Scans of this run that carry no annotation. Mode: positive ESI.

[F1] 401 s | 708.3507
```text
120.0768 24
129.0983 27
136.0726 33
180.0955 92
192.0951 23
257.1656 23
290.0980 53
292.1139 35
293.1700 29
355.1545 26
418.1550 26
421.2309 36
439.1763 62
457.1889 72
458.2232 33
470.2627 28
486.2267 23
535.1368 24
547.2501 24
564.2571 42
580.2565 33
582.2636 75
583.2672 68
584.2755 26
596.3386 24
602.1644 24
609.2722 28
708.3483 100
```

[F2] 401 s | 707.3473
```text
110.0690 10
120.0813 9
129.0971 9
167.0891 15
168.0980 13
180.0967 9
183.1529 8
206.0705 9
249.1283 9
290.0897 20
291.1031 9
321.1338 11
345.1902 8
401.2160 8
421.1630 9
440.1755 12
457.1852 19
458.2046 11
512.2348 13
565.2640 9
580.2209 10
580.2648 12
582.2680 43
583.2618 10
585.2932 9
595.3367 25
705.2867 10
707.3494 100
```

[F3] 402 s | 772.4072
```text
113.0592 14
120.0775 18
130.0750 13
136.0758 17
168.0963 15
180.0982 58
181.0950 12
185.0508 17
217.1166 14
261.1060 12
287.1329 12
294.1830 15
299.1353 16
303.1607 13
305.1772 25
324.1219 15
357.1713 50
358.1735 19
368.1774 20
441.2513 17
448.1705 12
482.2526 13
572.1641 19
647.3290 66
755.2623 13
756.3758 16
768.4134 13
772.4071 100
```

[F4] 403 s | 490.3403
```text
119.0818 12
121.0979 14
126.0894 11
131.0828 12
140.1026 16
143.1089 12
145.0997 10
159.1134 11
160.0735 15
161.0933 13
161.1300 11
165.0843 17
168.0929 11
178.1139 13
180.0976 15
185.1303 10
255.2044 25
273.1207 13
273.2147 49
274.2135 16
383.2843 27
412.3118 16
413.3209 15
430.3229 100
431.3241 28
432.3275 11
472.3353 16
490.3407 48
```

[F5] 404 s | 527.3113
```text
71.0328 7
126.0852 8
133.0978 8
147.1143 7
149.0862 8
150.0862 7
168.0966 13
180.0977 14
204.1084 9
218.1315 8
239.0861 7
257.1263 9
293.1795 10
342.2082 100
343.2113 10
344.2030 8
356.2321 8
357.1413 8
370.1962 10
384.2212 35
385.2101 11
402.2260 20
405.2199 9
414.1879 8
467.2890 17
509.3055 9
510.2837 7
527.3124 34
```

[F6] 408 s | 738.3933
```text
110.0665 8
120.0773 12
129.0996 8
141.0604 6
155.0627 6
164.1068 7
166.0796 9
168.1019 19
180.0975 100
181.0434 7
181.1004 10
192.0975 22
206.0757 19
247.1389 7
251.1518 7
305.1804 11
309.1369 7
320.1096 7
321.1400 40
322.1390 10
392.1376 7
411.1703 6
434.2192 34
435.2219 9
446.2226 16
447.2165 6
511.2166 8
596.3181 7
```

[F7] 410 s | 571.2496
```text
153.0950 15
155.0682 42
159.0921 23
167.0788 19
168.0954 19
180.0972 100
181.0996 35
189.0864 15
206.0706 21
247.1758 16
257.0668 15
257.1618 19
270.0610 15
273.1501 16
279.1944 19
293.1832 24
295.2455 21
314.0996 15
321.1392 15
329.1009 16
344.1670 16
348.2027 17
364.6989 16
430.1745 17
468.3195 15
550.3020 15
551.3784 17
554.1721 17
```

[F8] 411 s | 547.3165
```text
126.0942 2
150.0821 2
180.0972 7
243.1352 3
249.1460 2
255.1424 35
256.1455 10
258.1925 2
271.1370 6
284.1326 2
299.1669 2
300.1762 4
348.0795 2
348.1995 2
362.2111 5
363.2217 2
404.2187 2
405.2165 1
416.6600 2
420.2145 3
421.2260 3
422.1310 2
422.2338 100
423.2371 32
424.2417 7
531.2820 2
545.3193 2
547.3166 25
```

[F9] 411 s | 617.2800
```text
120.0767 36
146.0549 52
150.0894 26
155.0636 38
164.0716 38
168.0959 53
180.0971 100
194.0717 51
251.1154 25
253.1272 33
255.1427 25
265.1260 63
267.1409 61
268.1366 24
285.1567 34
287.1687 44
289.1469 41
299.1287 26
311.1338 68
313.1498 60
347.1556 32
412.2129 24
424.2178 26
430.2005 90
431.2101 34
432.2141 47
464.2184 26
601.3082 34
```

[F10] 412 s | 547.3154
```text
126.0900 1
178.0845 1
226.1437 1
243.1469 1
255.1431 43
256.1468 9
257.1618 3
271.1352 4
272.1392 1
300.1775 2
303.1554 1
347.1859 1
348.1941 1
362.2151 3
363.2178 1
404.2256 2
420.2189 1
422.2344 100
423.2373 30
424.2405 6
425.2557 1
460.2590 1
547.3156 23
```

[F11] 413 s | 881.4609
```text
113.0554 7
129.0987 10
136.0717 6
141.0543 7
155.0654 8
169.1280 6
173.0781 7
180.0964 21
262.1038 7
292.1212 7
464.2084 82
464.2908 7
465.2068 53
466.2184 6
468.2394 7
586.2467 6
588.3095 7
589.2886 100
590.1285 8
590.2939 36
593.3157 6
754.3626 10
755.3654 7
756.3760 7
757.3920 13
862.4387 6
878.4787 8
881.4527 37
```

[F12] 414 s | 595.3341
```text
126.0903 4
130.0689 4
134.0944 5
136.1070 4
152.0744 5
164.0682 4
166.0812 6
168.0954 5
178.0806 9
180.0966 100
181.1028 11
259.1771 7
293.1777 4
300.1728 5
301.1456 9
303.1631 24
304.1671 7
305.1773 12
343.1575 5
344.1659 8
345.1728 43
346.1743 6
430.2655 5
452.2352 4
470.2544 52
471.2605 19
593.3154 9
595.3343 29
```

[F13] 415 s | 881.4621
```text
120.0767 22
136.0741 20
141.0570 15
155.0650 18
156.0749 16
157.0580 16
173.0823 16
180.0967 63
187.1064 20
201.1180 19
217.1319 13
395.1486 14
461.1867 15
464.2071 100
465.2103 61
466.2076 17
468.2360 20
503.3230 14
587.2859 25
589.2863 81
590.2930 45
593.3175 14
595.3384 16
754.3749 19
755.3629 22
878.3911 13
879.4570 19
881.4557 32
```

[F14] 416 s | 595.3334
```text
126.0896 9
134.0929 17
148.1024 4
162.0854 4
166.0841 5
167.0899 4
178.0812 19
180.0970 100
181.0997 15
182.1027 4
257.1561 4
259.1433 4
259.1775 9
291.1618 4
301.1517 9
303.1618 19
304.1607 10
305.1785 9
343.1482 5
344.1667 8
345.1700 28
346.1732 7
470.2537 35
471.2584 12
512.3476 4
575.2155 4
593.3198 4
595.3358 27
```

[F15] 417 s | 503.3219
```text
119.0828 6
145.0999 5
151.1122 7
157.0945 5
173.0917 5
175.1443 4
180.0973 6
181.0916 4
185.1324 4
191.1280 4
201.1206 5
201.1591 5
233.1517 4
234.1384 4
242.1085 6
255.1775 100
256.1802 26
257.1907 4
261.1761 4
299.1619 4
304.1459 5
345.1712 5
378.2367 6
379.2513 10
398.2119 4
449.2874 4
486.3389 4
503.3243 13
```

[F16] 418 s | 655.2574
```text
120.0774 4
122.0925 2
158.0710 2
166.0821 2
168.1003 3
180.0943 3
206.1056 2
249.0809 2
259.1678 3
276.1444 2
321.1262 2
329.1763 2
360.1479 2
364.0969 2
372.2588 2
383.1811 2
401.1531 2
500.2769 2
571.2892 3
582.2375 3
583.2291 2
596.2570 5
596.7759 2
597.3342 2
609.2368 2
652.3771 2
653.3983 2
655.2589 100
```

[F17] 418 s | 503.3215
```text
118.9264 11
119.0860 13
125.0930 13
126.0852 15
143.1038 12
145.0986 14
157.0938 10
159.1100 15
168.0950 15
173.1239 12
180.0989 16
187.1414 19
189.1580 11
201.1529 11
205.1538 17
211.1247 18
255.1783 100
256.1827 82
256.2189 14
257.1884 30
303.1250 13
378.2500 13
381.2641 11
382.2558 10
416.1900 10
442.2646 11
501.2379 10
503.3172 12
```

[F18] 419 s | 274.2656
```text
106.0841 11
109.0624 4
110.9701 3
111.0769 3
139.0220 3
141.0638 3
142.0689 4
145.0939 3
147.0323 3
153.0262 3
155.0373 3
164.9951 3
175.0004 4
175.0819 4
182.0514 3
212.2313 11
221.9758 3
222.1387 6
227.1347 4
230.2357 7
232.1045 3
233.0624 3
246.0721 3
255.1532 3
256.2574 27
257.2591 7
259.7202 4
274.2669 100
```

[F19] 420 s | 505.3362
```text
96.0844 6
107.0800 7
121.0989 7
145.0980 7
147.1076 11
158.0535 6
162.0821 8
168.0949 12
180.0994 12
193.0477 7
203.0926 6
212.0661 6
241.1642 8
251.0911 7
255.1786 85
256.1870 100
257.1872 12
267.1457 6
297.0906 5
323.1955 7
380.2597 22
381.2679 36
382.2674 12
453.2336 6
489.2831 7
502.2252 7
503.3177 6
505.3381 17
```

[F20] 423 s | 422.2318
```text
108.0774 8
109.0810 1
126.0867 4
129.0523 1
130.0612 100
131.0645 11
132.0771 1
136.1054 1
138.0851 1
149.1283 1
150.0854 7
151.0913 1
159.1082 3
163.1414 1
166.0788 1
168.0965 33
169.1001 6
180.0957 24
181.0989 3
233.1540 1
240.2216 2
275.1698 5
276.1669 2
293.1772 7
295.1328 2
298.1257 2
328.1292 1
400.1629 1
```

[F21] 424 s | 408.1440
```text
108.0768 4
109.0982 4
149.0923 7
155.0675 4
159.1122 10
166.0810 4
169.0980 5
206.0743 9
207.0851 6
220.0903 5
223.1410 4
233.0603 7
261.1539 4
263.0734 100
264.0749 25
277.0977 5
281.0824 35
282.0930 7
291.0657 21
292.0702 4
309.0788 23
310.0724 11
355.2705 4
362.1416 8
371.2275 4
390.2137 5
392.2536 5
408.1447 8
```

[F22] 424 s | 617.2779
```text
107.0667 5
109.1018 4
148.0710 100
149.0737 12
155.0638 4
166.0796 54
167.0871 6
178.0558 5
180.0967 13
194.0925 4
202.0775 7
241.1342 6
256.1338 4
267.1379 4
273.1501 20
273.2062 5
279.1663 5
283.1361 14
291.1621 10
292.1625 4
301.1437 23
302.1472 6
304.1817 5
311.1275 6
345.1318 5
464.2050 4
589.3006 5
615.3375 5
```

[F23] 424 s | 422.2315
```text
108.0770 6
130.0606 100
131.0651 18
147.1114 4
149.0541 4
150.0848 6
157.0952 3
168.0963 43
169.0998 8
180.0964 30
181.0981 13
185.1272 3
191.0724 4
197.1310 3
214.1244 3
229.1519 3
233.1541 3
236.1128 4
260.0230 3
275.1671 10
293.1756 14
295.1322 9
296.1444 4
298.1185 6
316.0949 3
349.1488 4
367.2851 4
385.2976 3
```

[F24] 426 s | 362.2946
```text
91.0531 32
92.0566 4
110.0736 4
117.0651 6
125.0799 4
134.0979 4
146.0972 4
149.1319 4
153.1222 4
159.0735 5
166.0683 6
187.0581 7
195.1157 7
199.1372 4
204.1258 4
208.1059 4
226.1234 6
238.9283 5
240.1773 5
241.1251 5
270.2345 100
270.2970 8
271.2380 26
291.2771 6
293.0738 4
294.1276 6
316.9474 4
362.2949 92
```

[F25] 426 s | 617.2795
```text
148.0715 99
150.0872 35
152.0590 14
164.0642 15
166.0804 90
180.0968 41
189.1134 16
202.0777 16
208.0830 14
221.1829 13
233.1614 15
273.1533 40
283.1362 19
285.1567 14
299.1340 30
301.1451 36
303.1560 17
315.1555 16
327.1553 22
328.0974 16
355.0997 14
388.1880 14
389.1806 14
446.1997 22
470.2226 16
480.2056 14
615.1660 100
615.2933 18
```

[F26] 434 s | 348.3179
```text
91.0515 45
101.9389 15
108.0753 14
130.0653 19
135.1131 14
136.0617 21
149.0663 30
155.8284 12
159.0582 17
171.0769 13
175.0823 31
188.0689 16
189.0916 15
196.0989 13
207.0591 14
217.1236 16
217.9445 13
218.0730 26
219.0720 18
221.0912 16
227.1389 12
256.2566 99
257.2635 20
259.0945 14
270.1746 22
287.2132 20
325.1517 12
348.3170 100
```

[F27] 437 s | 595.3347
```text
126.0892 4
134.0933 3
136.1091 24
138.0847 4
166.0826 3
168.0989 4
180.0967 100
181.1011 9
219.1638 4
259.1741 8
285.1440 4
299.1678 17
300.1729 12
301.1475 6
303.1644 14
305.1762 5
343.1524 5
344.1668 5
345.1715 11
346.1780 4
347.1538 15
381.2350 4
424.2490 6
425.2566 8
426.2692 7
468.2360 5
470.2520 16
595.3345 15
```

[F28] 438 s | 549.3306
```text
126.0893 8
132.0817 5
133.0824 4
134.0946 18
135.0956 5
138.0880 4
150.0863 3
163.1501 4
168.0960 5
180.0967 100
181.0987 16
240.1337 4
245.1577 5
255.1413 6
257.1574 45
258.1606 11
273.1594 3
299.1692 9
300.1750 8
301.1829 4
301.2280 3
305.1764 6
306.1797 4
423.2347 5
424.2499 3
425.2474 4
426.2599 5
547.3405 5
```

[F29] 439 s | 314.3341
```text
133.0579 8
134.1768 5
149.0210 5
149.1399 5
155.0351 5
169.1016 5
172.1716 7
172.9536 5
173.1707 5
174.0900 6
174.1824 13
180.0442 6
186.2164 16
187.1619 5
213.1262 5
222.0391 5
227.0760 5
227.1269 7
229.1805 5
239.1384 5
241.1252 5
256.0656 9
256.1047 5
289.0952 5
290.0897 5
300.0459 5
311.2351 5
314.3327 100
```

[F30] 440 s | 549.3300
```text
120.0756 5
121.0851 3
124.0729 3
132.0776 3
134.0942 22
135.0941 2
138.0902 2
150.0887 5
168.0958 3
177.1588 4
180.0376 2
180.0968 100
181.1010 7
182.1043 2
255.1410 6
257.1575 40
258.1587 8
258.1969 3
299.1669 6
300.1755 7
301.1742 5
305.1818 4
422.2309 3
424.2507 6
426.2664 4
546.3471 2
547.3516 6
549.3228 5
```

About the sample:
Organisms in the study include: Homo sapiens, Rattus norvegicus
Acquired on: maXis
Preparation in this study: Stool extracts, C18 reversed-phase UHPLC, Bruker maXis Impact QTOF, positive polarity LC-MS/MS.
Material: stool
Method: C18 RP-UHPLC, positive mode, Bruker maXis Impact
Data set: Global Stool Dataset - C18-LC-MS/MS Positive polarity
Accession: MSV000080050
